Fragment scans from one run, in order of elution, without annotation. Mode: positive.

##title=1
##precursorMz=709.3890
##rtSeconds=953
(101.067 0.28)
(136.129 0.36)
(172.107 0.46)
(202.064 0.45)
(235.105 1.00)
(263.237 0.33)
(345.159 0.28)
(448.303 0.30)
(482.286 0.43)
(560.346 0.30)
END

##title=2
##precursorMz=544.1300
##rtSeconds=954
(543.128 1.00)
(544.130 0.54)
END

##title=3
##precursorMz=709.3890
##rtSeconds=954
(99.010 0.37)
(341.213 0.40)
(412.221 0.43)
(485.309 0.65)
(490.310 0.52)
(505.272 0.44)
(508.362 0.45)
(508.838 1.00)
(543.199 0.39)
(616.331 0.37)
END

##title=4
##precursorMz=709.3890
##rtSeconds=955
(113.049 0.30)
(194.014 0.32)
(252.104 0.32)
(467.276 0.53)
(467.306 0.40)
(503.275 1.00)
(539.863 0.80)
(618.833 0.33)
(655.483 0.68)
(697.026 0.77)
END

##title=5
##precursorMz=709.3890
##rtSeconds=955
(95.085 0.67)
(236.065 1.00)
(299.185 0.78)
(484.265 0.84)
(503.288 0.70)
(543.382 0.66)
(560.351 0.75)
(607.332 0.66)
(616.051 0.60)
(633.305 0.60)
END

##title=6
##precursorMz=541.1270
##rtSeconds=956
(541.130 1.00)
(541.372 0.01)
END

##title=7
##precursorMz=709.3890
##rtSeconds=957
(268.037 0.53)
(282.104 1.00)
(288.015 0.65)
(429.240 0.56)
(453.877 0.68)
(469.272 0.81)
(481.261 0.69)
(485.298 0.77)
(563.276 0.53)
(674.539 0.53)
END

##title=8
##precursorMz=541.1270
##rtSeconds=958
(198.057 0.01)
(200.066 0.01)
(253.096 0.01)
(270.115 0.01)
(476.428 0.01)
(541.129 1.00)
END

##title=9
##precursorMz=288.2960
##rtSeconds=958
(70.069 0.16)
(88.079 0.58)
(98.963 0.06)
(102.093 0.08)
(106.088 1.00)
(147.077 0.08)
(178.969 0.23)
(221.136 0.06)
(252.960 0.07)
(288.298 0.42)
END

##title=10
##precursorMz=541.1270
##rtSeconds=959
(119.083 0.01)
(199.044 0.01)
(209.029 0.01)
(250.980 0.01)
(274.184 0.01)
(282.062 0.01)
(445.383 0.01)
(456.373 0.01)
(536.155 0.01)
(541.130 1.00)
END

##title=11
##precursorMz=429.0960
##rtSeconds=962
(73.050 0.47)
(147.069 0.72)
(149.048 0.29)
(154.995 0.14)
(207.036 0.17)
(213.073 0.70)
(214.075 0.26)
(215.076 1.00)
(227.075 0.21)
(324.993 0.20)
END

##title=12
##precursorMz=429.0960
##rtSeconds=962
(73.049 0.27)
(147.002 0.28)
(147.069 0.80)
(161.025 0.28)
(213.075 0.42)
(215.073 1.00)
(215.088 0.26)
(216.084 0.34)
(324.996 0.30)
(341.022 0.33)
END

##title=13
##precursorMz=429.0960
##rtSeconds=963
(73.049 0.49)
(147.069 0.95)
(149.054 0.22)
(207.040 0.22)
(214.079 0.39)
(215.074 1.00)
(227.071 0.25)
(324.992 0.60)
(325.993 0.14)
(341.025 0.25)
END

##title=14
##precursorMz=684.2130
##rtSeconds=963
(73.050 0.13)
(147.069 0.28)
(149.049 0.13)
(207.037 0.27)
(221.090 0.32)
(267.005 0.22)
(281.057 0.22)
(324.991 0.13)
(341.024 1.00)
(342.023 0.25)
END

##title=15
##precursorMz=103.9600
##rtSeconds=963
(65.043 0.33)
(66.049 0.38)
(67.043 0.33)
(77.043 0.68)
(78.039 0.70)
(80.055 0.30)
(81.075 0.34)
(89.046 0.68)
(92.049 1.00)
(93.056 0.43)
END

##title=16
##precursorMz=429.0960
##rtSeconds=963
(73.051 0.58)
(147.069 0.73)
(149.049 0.28)
(173.027 0.23)
(213.077 0.22)
(214.075 0.24)
(215.074 1.00)
(261.058 0.33)
(324.991 0.39)
(341.019 0.32)
END

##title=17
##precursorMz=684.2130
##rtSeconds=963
(73.049 0.13)
(147.069 0.25)
(207.037 0.23)
(221.089 0.31)
(267.005 0.25)
(281.057 0.21)
(324.993 0.13)
(341.024 1.00)
(342.024 0.26)
(355.076 0.14)
END

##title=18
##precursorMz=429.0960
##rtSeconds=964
(73.050 0.31)
(147.071 0.56)
(149.048 0.61)
(173.024 0.20)
(213.074 0.24)
(214.077 0.32)
(215.075 1.00)
(227.070 0.24)
(249.194 0.24)
(324.994 0.31)
END

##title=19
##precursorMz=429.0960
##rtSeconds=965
(73.050 0.34)
(93.073 0.20)
(95.092 0.18)
(147.070 1.00)
(149.049 0.24)
(191.001 0.18)
(213.075 0.29)
(215.070 0.46)
(227.073 0.28)
(324.991 0.32)
END

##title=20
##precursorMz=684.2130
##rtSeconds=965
(73.049 0.13)
(147.070 0.26)
(149.049 0.15)
(207.037 0.26)
(221.089 0.30)
(267.005 0.23)
(281.056 0.22)
(341.023 1.00)
(342.025 0.25)
(355.075 0.14)
END

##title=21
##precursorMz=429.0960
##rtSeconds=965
(73.050 0.74)
(147.069 0.62)
(149.049 0.38)
(173.019 0.20)
(213.071 0.22)
(215.073 1.00)
(227.077 0.19)
(324.994 0.47)
(325.987 0.19)
(342.011 0.20)
END

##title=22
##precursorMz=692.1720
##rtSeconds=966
(481.271 0.02)
(493.271 0.03)
(527.260 0.05)
(690.169 0.02)
(692.167 1.00)
END

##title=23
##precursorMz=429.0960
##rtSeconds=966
(73.049 0.29)
(147.070 1.00)
(149.049 0.38)
(150.047 0.17)
(160.015 0.20)
(213.077 0.15)
(215.072 0.81)
(227.076 0.23)
(261.060 0.15)
(324.995 0.31)
END

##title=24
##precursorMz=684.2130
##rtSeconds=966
(73.050 0.15)
(147.069 0.26)
(149.048 0.15)
(207.036 0.23)
(221.089 0.32)
(267.003 0.26)
(281.056 0.19)
(341.024 1.00)
(342.024 0.25)
(355.077 0.13)
END

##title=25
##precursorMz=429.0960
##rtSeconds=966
(73.049 1.00)
(147.072 0.84)
(149.048 0.55)
(207.037 0.17)
(215.072 0.98)
(219.015 0.18)
(220.081 0.19)
(227.077 0.27)
(324.995 0.55)
(341.023 0.22)
END

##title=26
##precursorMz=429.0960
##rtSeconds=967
(73.049 0.69)
(147.070 1.00)
(148.070 0.20)
(149.050 0.84)
(215.073 0.74)
(227.073 0.42)
(250.052 0.20)
(324.986 0.34)
(325.991 0.24)
(343.020 0.20)
END

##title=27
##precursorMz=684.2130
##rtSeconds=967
(73.049 0.13)
(147.069 0.30)
(149.049 0.13)
(207.037 0.31)
(221.089 0.35)
(267.004 0.28)
(281.057 0.23)
(324.991 0.13)
(341.024 1.00)
(342.023 0.23)
END

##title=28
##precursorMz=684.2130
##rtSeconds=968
(73.050 0.13)
(147.069 0.25)
(149.049 0.15)
(207.036 0.31)
(221.089 0.31)
(267.004 0.20)
(281.056 0.21)
(341.024 1.00)
(342.025 0.19)
(400.990 0.12)
END

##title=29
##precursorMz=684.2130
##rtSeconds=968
(73.050 0.13)
(147.069 0.28)
(149.049 0.15)
(207.036 0.28)
(221.089 0.31)
(267.005 0.22)
(281.056 0.22)
(341.024 1.00)
(342.023 0.23)
(355.076 0.12)
END

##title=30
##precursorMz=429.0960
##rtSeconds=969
(73.050 0.28)
(107.088 0.20)
(147.068 0.50)
(148.068 0.17)
(149.046 0.29)
(187.005 0.16)
(207.042 0.17)
(215.074 1.00)
(324.991 0.36)
(325.989 0.17)
END

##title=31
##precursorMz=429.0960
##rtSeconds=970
(95.089 0.21)
(121.105 0.20)
(147.069 1.00)
(149.052 0.32)
(207.038 0.22)
(213.072 0.35)
(214.067 0.32)
(215.075 0.49)
(227.072 0.23)
(324.997 0.42)
END

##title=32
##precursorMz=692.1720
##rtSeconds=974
(108.083 0.04)
(211.042 0.01)
(277.093 0.01)
(466.259 0.02)
(481.270 0.11)
(493.271 0.27)
(527.261 0.30)
(650.371 0.02)
(690.165 0.02)
(692.169 1.00)
END

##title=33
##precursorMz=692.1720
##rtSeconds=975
(108.085 0.05)
(224.058 0.03)
(278.099 0.01)
(466.260 0.02)
(481.274 0.08)
(493.273 0.30)
(527.260 0.40)
(650.370 0.03)
(690.178 0.02)
(692.166 1.00)
END

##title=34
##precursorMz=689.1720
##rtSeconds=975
(632.338 0.02)
(633.334 0.01)
(634.326 0.01)
(648.376 0.02)
(650.368 0.01)
(689.168 1.00)
END

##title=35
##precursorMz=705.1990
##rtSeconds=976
(449.146 0.01)
(705.200 1.00)
END

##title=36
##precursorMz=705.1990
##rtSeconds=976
(434.077 0.01)
(705.199 1.00)
END

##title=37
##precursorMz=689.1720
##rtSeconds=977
(270.000 0.01)
(343.020 0.01)
(576.278 0.01)
(632.338 0.03)
(633.341 0.01)
(634.341 0.01)
(648.373 0.05)
(649.362 0.01)
(650.372 0.02)
(689.169 1.00)
END

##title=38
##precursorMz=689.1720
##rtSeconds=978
(93.071 0.01)
(487.314 0.01)
(632.337 0.02)
(633.348 0.01)
(634.339 0.03)
(648.368 0.03)
(649.359 0.01)
(650.367 0.02)
(677.116 0.01)
(689.170 1.00)
END

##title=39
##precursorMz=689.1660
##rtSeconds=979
(268.045 0.01)
(576.271 0.01)
(632.328 0.03)
(632.358 0.02)
(633.332 0.02)
(634.356 0.02)
(648.376 0.05)
(648.406 0.02)
(650.364 0.02)
(689.170 1.00)
END

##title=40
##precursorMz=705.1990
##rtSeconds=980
(282.052 0.01)
(393.187 0.01)
(474.308 0.01)
(705.200 1.00)
END

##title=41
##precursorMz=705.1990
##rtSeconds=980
(109.108 0.01)
(169.054 0.01)
(394.136 0.02)
(577.369 0.02)
(705.199 1.00)
END

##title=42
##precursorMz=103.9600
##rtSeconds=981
(61.012 0.23)
(65.039 0.31)
(66.050 0.22)
(67.056 0.22)
(77.042 0.43)
(79.057 0.39)
(80.058 0.15)
(92.053 1.00)
(93.062 0.37)
END

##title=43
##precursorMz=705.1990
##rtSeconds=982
(109.099 0.01)
(164.916 0.01)
(270.006 0.01)
(372.240 0.01)
(384.159 0.02)
(441.241 0.02)
(471.283 0.01)
(485.310 0.01)
(559.487 0.01)
(705.202 1.00)
END

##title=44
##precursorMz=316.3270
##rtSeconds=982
(69.074 0.05)
(70.068 0.09)
(88.079 1.00)
(102.097 0.06)
(106.090 0.60)
(143.088 0.04)
(236.114 0.04)
(270.286 0.06)
(271.265 0.07)
(298.320 0.14)
END

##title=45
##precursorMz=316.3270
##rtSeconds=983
(70.068 0.23)
(71.088 0.05)
(88.078 1.00)
(102.091 0.07)
(106.090 0.59)
(107.092 0.10)
(236.924 0.05)
(244.270 0.05)
(298.315 0.09)
(316.325 0.35)
END

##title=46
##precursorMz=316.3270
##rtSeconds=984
(60.047 0.05)
(71.089 0.10)
(85.102 0.10)
(88.078 1.00)
(89.082 0.06)
(106.089 0.57)
(107.092 0.10)
(298.308 0.05)
(298.331 0.06)
(316.326 0.40)
END

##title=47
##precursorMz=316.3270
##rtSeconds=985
(70.069 0.25)
(71.089 0.06)
(88.079 0.84)
(102.096 0.11)
(103.096 0.07)
(106.089 1.00)
(107.095 0.08)
(237.091 0.07)
(298.316 0.15)
(316.325 0.96)
END

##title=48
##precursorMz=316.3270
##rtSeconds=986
(70.068 0.41)
(71.068 0.11)
(85.108 0.14)
(88.080 0.93)
(102.094 0.16)
(106.090 0.73)
(108.094 0.08)
(273.300 0.15)
(299.331 0.13)
(316.325 1.00)
END

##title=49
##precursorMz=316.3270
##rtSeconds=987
(70.068 0.53)
(71.082 0.14)
(71.089 0.15)
(85.106 0.12)
(88.079 1.00)
(102.094 0.07)
(106.090 0.94)
(107.093 0.12)
(298.316 0.29)
(305.136 0.07)
END

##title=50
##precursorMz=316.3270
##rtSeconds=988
(70.066 0.53)
(71.089 0.10)
(88.078 0.91)
(102.094 0.29)
(106.091 1.00)
(213.119 0.21)
(272.315 0.16)
(298.318 0.34)
(299.315 0.09)
(316.325 0.82)
END

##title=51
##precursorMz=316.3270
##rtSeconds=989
(70.067 0.17)
(71.072 0.13)
(85.105 0.10)
(88.080 1.00)
(95.092 0.09)
(102.095 0.20)
(106.089 0.80)
(272.308 0.12)
(298.318 0.24)
(316.329 0.74)
END

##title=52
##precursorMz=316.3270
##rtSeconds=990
(70.068 0.24)
(71.084 0.12)
(84.084 0.05)
(88.080 0.91)
(89.083 0.09)
(102.093 0.12)
(106.089 1.00)
(298.316 0.23)
(299.317 0.07)
(316.326 0.74)
END

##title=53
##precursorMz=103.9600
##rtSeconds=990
(65.041 0.31)
(67.061 0.12)
(74.926 0.10)
(77.044 0.32)
(78.035 0.09)
(79.062 0.11)
(92.051 1.00)
(93.060 0.19)
END

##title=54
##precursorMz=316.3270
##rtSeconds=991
(70.068 0.34)
(87.065 0.07)
(88.079 0.97)
(106.088 0.83)
(107.094 0.09)
(109.100 0.13)
(201.985 0.08)
(213.115 0.20)
(298.320 0.16)
(316.326 1.00)
END

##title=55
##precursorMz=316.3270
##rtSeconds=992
(70.069 0.24)
(71.089 0.10)
(88.078 1.00)
(102.096 0.31)
(106.090 0.62)
(213.112 0.06)
(239.123 0.07)
(254.290 0.05)
(298.320 0.16)
(316.327 0.81)
END

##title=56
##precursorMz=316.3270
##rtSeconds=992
(70.069 0.21)
(71.089 0.07)
(85.104 0.06)
(88.079 0.92)
(102.095 0.12)
(106.090 1.00)
(262.126 0.05)
(298.312 0.18)
(299.314 0.13)
(316.328 1.00)
END

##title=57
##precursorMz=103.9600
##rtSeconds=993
(65.036 0.20)
(65.041 0.12)
(65.044 0.18)
(66.050 0.11)
(79.056 0.14)
(80.051 0.11)
(91.041 0.13)
(92.053 1.00)
(92.098 0.14)
(93.059 0.95)
END

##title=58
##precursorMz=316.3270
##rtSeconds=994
(70.069 0.16)
(88.078 1.00)
(89.076 0.06)
(102.094 0.05)
(106.091 0.51)
(236.107 0.05)
(263.129 0.05)
(298.320 0.27)
(299.314 0.12)
(316.326 0.82)
END

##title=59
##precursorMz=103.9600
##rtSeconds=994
(60.083 0.17)
(65.043 1.00)
(67.044 0.23)
(77.042 0.42)
(80.059 0.34)
(81.053 0.20)
(89.041 0.26)
(92.054 0.61)
(93.056 0.22)
(93.062 0.56)
END

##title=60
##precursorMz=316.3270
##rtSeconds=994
(70.068 0.32)
(71.089 0.05)
(85.103 0.11)
(88.078 0.92)
(89.084 0.08)
(106.089 1.00)
(107.091 0.06)
(272.299 0.08)
(298.313 0.44)
(316.326 0.97)
END

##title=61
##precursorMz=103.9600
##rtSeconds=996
(65.043 0.32)
(66.049 0.06)
(67.057 0.28)
(77.037 0.22)
(77.044 0.06)
(78.036 0.07)
(79.055 0.13)
(89.044 0.10)
(92.053 1.00)
(93.062 0.39)
END

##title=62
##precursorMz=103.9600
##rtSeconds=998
(65.042 1.00)
(67.048 0.20)
(67.057 0.38)
(77.042 0.49)
(79.056 0.24)
(81.073 0.10)
(89.044 0.40)
(92.053 0.72)
(93.061 0.94)
END

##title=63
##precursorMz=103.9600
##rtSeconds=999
(65.042 0.81)
(66.049 0.07)
(77.043 0.08)
(78.037 0.22)
(79.049 0.24)
(79.060 0.17)
(91.057 0.08)
(92.053 1.00)
(93.061 0.58)
END

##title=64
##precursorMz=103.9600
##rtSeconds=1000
(65.041 0.48)
(66.041 0.07)
(67.057 0.14)
(77.046 0.06)
(78.035 0.23)
(79.058 0.59)
(80.052 0.14)
(89.048 0.10)
(92.053 1.00)
(93.060 0.72)
END

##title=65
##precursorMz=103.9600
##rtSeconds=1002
(65.041 0.54)
(65.069 0.06)
(66.050 0.05)
(67.059 0.10)
(77.035 0.09)
(77.045 0.15)
(80.058 0.05)
(92.052 0.56)
(92.857 0.05)
(93.060 1.00)
END

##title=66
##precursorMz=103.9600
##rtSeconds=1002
(65.040 0.39)
(66.050 0.19)
(67.029 0.09)
(67.045 0.06)
(77.044 0.21)
(79.057 0.14)
(81.063 0.07)
(91.045 0.25)
(92.052 0.89)
(93.062 1.00)
END

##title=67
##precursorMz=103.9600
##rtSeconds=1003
(62.916 0.06)
(65.041 0.83)
(66.050 0.11)
(67.043 0.08)
(67.058 0.16)
(77.043 0.16)
(80.051 0.17)
(81.063 0.06)
(92.053 1.00)
(93.062 0.41)
END

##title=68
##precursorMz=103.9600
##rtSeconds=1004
(65.042 0.50)
(66.048 0.12)
(77.043 0.58)
(79.044 0.07)
(79.059 0.07)
(80.053 0.07)
(91.062 0.07)
(92.055 1.00)
(93.060 0.70)
END

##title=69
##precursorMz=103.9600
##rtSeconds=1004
(65.043 1.00)
(67.056 0.28)
(77.040 0.38)
(77.045 0.13)
(79.058 0.27)
(81.079 0.26)
(92.053 0.64)
(92.108 0.21)
(93.059 0.71)
(93.098 0.14)
END

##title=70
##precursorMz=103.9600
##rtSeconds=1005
(65.039 1.00)
(66.047 0.25)
(67.043 0.14)
(78.041 0.32)
(79.060 0.20)
(80.054 0.22)
(89.043 0.14)
(91.054 0.43)
(92.055 0.93)
(93.059 0.72)
END

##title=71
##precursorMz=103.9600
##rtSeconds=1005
(65.041 0.42)
(66.047 0.17)
(67.056 0.11)
(77.047 0.14)
(79.058 0.54)
(89.043 0.12)
(92.054 1.00)
(93.056 0.34)
(93.064 0.54)
END

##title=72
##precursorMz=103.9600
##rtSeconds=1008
(65.042 1.00)
(67.048 0.35)
(77.034 0.87)
(80.052 0.29)
(89.041 0.23)
(91.044 0.14)
(92.054 0.92)
(93.060 0.42)
END

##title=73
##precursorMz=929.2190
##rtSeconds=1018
(268.982 0.84)
(343.012 1.00)
END

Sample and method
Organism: Bacillus velezensis
Acquired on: Xevo G2 Q-Tof
Preparation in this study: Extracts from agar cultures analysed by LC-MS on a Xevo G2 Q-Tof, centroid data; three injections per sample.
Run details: treatment: monoculture (no co-culture partner); medium: LB
Dataset: Cocultivos B. velezensis contra patogenos B. glumae, G. graminis y R. solani
MassIVE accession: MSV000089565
